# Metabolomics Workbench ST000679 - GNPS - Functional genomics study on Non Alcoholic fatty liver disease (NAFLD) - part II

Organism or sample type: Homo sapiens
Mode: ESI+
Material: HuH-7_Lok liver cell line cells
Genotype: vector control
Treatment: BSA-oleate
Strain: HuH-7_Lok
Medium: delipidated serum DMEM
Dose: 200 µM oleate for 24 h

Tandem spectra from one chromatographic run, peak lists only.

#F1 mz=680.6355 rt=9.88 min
MAJOR (> 20 %):
551.3268	607.3896	663.4506	680.6326
MODERATE (5–20 %):
409.3804	495.2710
MINOR (≤ 5 %):
149.1308	439.2039

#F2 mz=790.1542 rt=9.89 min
MAJOR (> 20 %):
519.4373	521.4552	545.4499	547.4736
MODERATE (5–20 %):
184.0733	285.2419	481.4201	490.4977	495.4458	517.4036	549.4822	573.4865	605.5466	773.6360

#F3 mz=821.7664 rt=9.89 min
MAJOR (> 20 %):
520.4440	521.4480	522.4543	523.4617	548.4744	549.4783	550.4808	576.5023	577.5096	578.5122
MODERATE (5–20 %):
524.4666	547.4700	575.4946	804.7015

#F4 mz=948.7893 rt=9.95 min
MAJOR (> 20 %):
948.8022
MODERATE (5–20 %):
603.5318	631.5631	648.5652	649.5649	659.5958	913.8212	931.8237
MINOR (≤ 5 %):
575.5033	604.5389	605.5411	629.5501	632.5667	633.5745

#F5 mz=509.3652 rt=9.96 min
MAJOR (> 20 %):
197.0804
MODERATE (5–20 %):
195.1014	231.0978	299.2752	427.2811	477.3374	491.3514
MINOR (≤ 5 %):
121.1013	149.1310	237.1131	273.1528

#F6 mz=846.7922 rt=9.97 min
MAJOR (> 20 %):
546.4581	547.4651	548.4728	549.4771	573.4849	574.4887	575.4926	576.5043	577.5078	602.5207	603.5243	829.7190
MODERATE (5–20 %):
545.4553	601.5140

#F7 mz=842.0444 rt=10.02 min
MAJOR (> 20 %):
571.4708	573.4857	575.5002
MODERATE (5–20 %):
88.1128	233.1872	519.4462	543.4507	545.4723	547.4723	553.5135	599.4849	603.5248	811.6921	825.6901

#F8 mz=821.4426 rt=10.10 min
MAJOR (> 20 %):
521.4543	522.4582	547.4704	548.4738	549.4850	550.4884	575.5015	576.5048	577.5173	578.5204	603.5342	604.5370	804.7157
MODERATE (5–20 %):
524.4768

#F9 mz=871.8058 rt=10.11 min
MAJOR (> 20 %):
547.4709	548.4739	550.4910	571.4719	572.4742	573.4860	574.4893	576.5058	599.5030	600.5056	601.5175	602.5196	604.5359	854.7297

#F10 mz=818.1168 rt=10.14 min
MAJOR (> 20 %):
547.4700	549.4868
MODERATE (5–20 %):
313.2776	519.4371	545.4531	573.4783	575.5023	577.5382	801.7194
MINOR (≤ 5 %):
521.4449	551.5153

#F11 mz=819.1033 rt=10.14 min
MAJOR (> 20 %):
519.4430	545.4548	547.4705	549.4836
MODERATE (5–20 %):
521.4515	548.4739	550.4866	573.4871	575.5055	577.5206
MINOR (≤ 5 %):
495.4365

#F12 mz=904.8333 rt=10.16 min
MAJOR (> 20 %):
904.8239
MODERATE (5–20 %):
88.1128	102.1286	603.5344
MINOR (≤ 5 %):
74.0982	575.4909	577.5186	591.5320	605.5220	605.5513	617.5414	901.8659

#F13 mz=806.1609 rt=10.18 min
MAJOR (> 20 %):
507.4474	521.4528	523.4723	535.4825	537.4976	547.4879	549.4868	561.4940
MODERATE (5–20 %):
311.2655	533.4689	535.4387	563.5031	789.7239

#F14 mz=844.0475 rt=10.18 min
MAJOR (> 20 %):
545.4606	573.4883	575.5034
MODERATE (5–20 %):
233.1914	339.2935	521.4580	547.4706	571.4786	577.5175	601.5151	603.5434
MINOR (≤ 5 %):
551.5018	576.5013

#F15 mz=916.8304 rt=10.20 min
MAJOR (> 20 %):
88.1134	603.5341	916.8231
MODERATE (5–20 %):
577.5167	605.5502	617.5101	899.7609
MINOR (≤ 5 %):
604.5383	881.7531

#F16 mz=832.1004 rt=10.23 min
MAJOR (> 20 %):
355.0622	533.4439	535.4905	547.4682	561.4922	563.4965	577.5109	603.5136	815.7242
MODERATE (5–20 %):
547.4944	549.4673	575.4898	579.5358	813.7119

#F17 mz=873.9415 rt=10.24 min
MAJOR (> 20 %):
548.4747	549.4861	550.4888	573.4851	574.4885	575.4998	576.5031	600.5060	601.5169	602.5194	603.5318	604.5347	856.7444
MODERATE (5–20 %):
339.2891

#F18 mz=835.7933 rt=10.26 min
MAJOR (> 20 %):
535.4712	536.4755	538.4910	549.4870	550.4916	561.4871	562.4912	563.5027	564.5062	575.5029	576.5057	578.5208
MODERATE (5–20 %):
577.5167	590.5234

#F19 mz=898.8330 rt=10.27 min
MAJOR (> 20 %):
339.2887	547.4713	573.4863	575.5001	599.4999	601.5152	603.5309	627.5316	881.7554
MODERATE (5–20 %):
271.2418	289.2522	311.2577	629.5485	863.7477

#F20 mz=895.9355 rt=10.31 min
MAJOR (> 20 %):
88.1129	89.1168	549.4882	573.4784	575.5004	589.5155	627.5446	879.7316	892.8676
MODERATE (5–20 %):
265.2580	551.4894	561.4948	601.5260	827.7134

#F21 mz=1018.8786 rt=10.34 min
MAJOR (> 20 %):
1001.6876	1001.7202	1018.8690
MODERATE (5–20 %):
88.1137	550.4996
MINOR (≤ 5 %):
171.1475	549.4960	576.5079	703.4622	705.4626	848.7794	958.7584	1000.7012	1001.8937

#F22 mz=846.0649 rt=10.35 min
MAJOR (> 20 %):
547.4651	549.4960	573.4749	575.4991	577.5197
MODERATE (5–20 %):
523.4728	545.4555	546.4638	548.4738	563.4919	573.5136	576.4951	601.5237	603.5293

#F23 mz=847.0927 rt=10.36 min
MAJOR (> 20 %):
547.4672	573.4838	575.4986	577.5151
MODERATE (5–20 %):
523.4700	549.4854	601.5148	603.5347
MINOR (≤ 5 %):
578.5156	829.7259

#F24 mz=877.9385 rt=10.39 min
MAJOR (> 20 %):
576.5059	577.5090	578.5124	579.5242	603.5274	604.5349	605.5401	606.5438
MODERATE (5–20 %):
550.4881	551.4945	575.5023	580.5273	602.5225	860.7669

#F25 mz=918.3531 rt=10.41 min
MAJOR (> 20 %):
613.8906	918.3505
MODERATE (5–20 %):
612.8850	614.8953

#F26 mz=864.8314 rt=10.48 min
MAJOR (> 20 %):
563.5031	564.5067	565.5093	577.5146	578.5215	579.5250	590.5211	591.5264	592.5378	593.5402	604.5370	605.5403
MODERATE (5–20 %):
576.5080	847.7598

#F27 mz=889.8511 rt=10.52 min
MAJOR (> 20 %):
589.5201	590.5235	592.5376	603.5352	604.5388	616.5402
MODERATE (5–20 %):
563.5030	564.5078	566.5195	578.5222	591.5322	602.5226	618.5551	872.7792

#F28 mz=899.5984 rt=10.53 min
MAJOR (> 20 %):
575.5040	576.5103	577.5213	601.5067	602.5164	627.5224	628.5375	630.5519	882.7716
MODERATE (5–20 %):
550.4741	574.4911	599.4946	600.5022	883.7854

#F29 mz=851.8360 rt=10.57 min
MAJOR (> 20 %):
551.5042	552.5068	577.5188	578.5221
MODERATE (5–20 %):
549.4870	550.4902	580.5363	606.5542
MINOR (≤ 5 %):
579.5325

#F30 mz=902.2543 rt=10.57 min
MAJOR (> 20 %):
603.5333	885.7906
MODERATE (5–20 %):
265.2523	339.2904	575.5031	605.5128	631.5657
MINOR (≤ 5 %):
577.5187
